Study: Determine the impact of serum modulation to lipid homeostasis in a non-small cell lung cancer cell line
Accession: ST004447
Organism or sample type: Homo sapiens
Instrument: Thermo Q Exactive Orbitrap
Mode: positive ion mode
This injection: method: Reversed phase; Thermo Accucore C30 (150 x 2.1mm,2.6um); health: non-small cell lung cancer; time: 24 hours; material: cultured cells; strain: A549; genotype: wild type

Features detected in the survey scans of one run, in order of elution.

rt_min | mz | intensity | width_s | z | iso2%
2.33 | 345.190 | 1.1e5 | 22 | - | -
2.34 | 365.136 | 1.9e5 | 27 | - | -
2.34 | 343.151 | 1.8e5 | 30 | - | -
2.34 | 467.261 | 1.5e5 | 28 | - | -
2.34 | 259.154 | 1.4e5 | 27 | - | -
2.35 | 299.185 | 2.3e5 | 29 | - | -
2.35 | 337.141 | 1.7e5 | 26 | - | -
2.35 | 431.167 | 1.4e5 | 26 | - | -
2.35 | 237.148 | 1.4e5 | 32 | - | -
2.35 | 485.272 | 1.3e5 | 22 | - | -
2.35 | 443.167 | 1.2e5 | 25 | - | -
2.36 | 336.201 | 1.1e6 | 33 | - | -
2.36 | 413.157 | 5.4e5 | 28 | 1 | -
2.36 | 327.120 | 5.4e5 | 27 | - | -
2.36 | 401.157 | 5.0e5 | 28 | - | -
2.36 | 378.248 | 3.4e5 | 41 | - | -
2.36 | 290.196 | 3.2e5 | 30 | - | -
2.36 | 413.120 | 3.1e5 | 40 | - | -
2.36 | 316.211 | 3.0e5 | 32 | - | -
2.36 | 271.154 | 2.8e5 | 29 | - | -
2.36 | 323.184 | 2.4e5 | 29 | - | -
2.36 | 323.125 | 2.4e5 | 26 | - | -
2.36 | 241.143 | 2.3e5 | 29 | - | -
2.36 | 444.258 | 2.2e5 | 31 | - | -
2.36 | 473.214 | 1.9e5 | 30 | - | -
2.36 | 439.209 | 1.7e5 | 31 | - | -
2.36 | 465.245 | 1.7e5 | 25 | - | -
2.36 | 269.138 | 1.7e5 | 16 | - | -
2.36 | 281.175 | 1.6e5 | 37 | - | -
2.36 | 381.225 | 1.6e5 | 31 | - | -
2.36 | 399.236 | 1.4e5 | 33 | - | -
2.36 | 479.260 | 1.2e5 | 12 | - | -
2.36 | 428.264 | 1.2e5 | 34 | - | -
2.36 | 283.190 | 1.2e5 | 32 | - | -
2.37 | 346.222 | 7.9e5 | 34 | 1 | -
2.37 | 320.206 | 7.6e5 | 32 | - | -
2.37 | 341.136 | 7.1e5 | 27 | - | -
2.37 | 434.238 | 3.6e5 | 36 | - | -
2.37 | 355.151 | 3.5e5 | 27 | - | -
2.37 | 427.172 | 3.4e5 | 28 | - | -
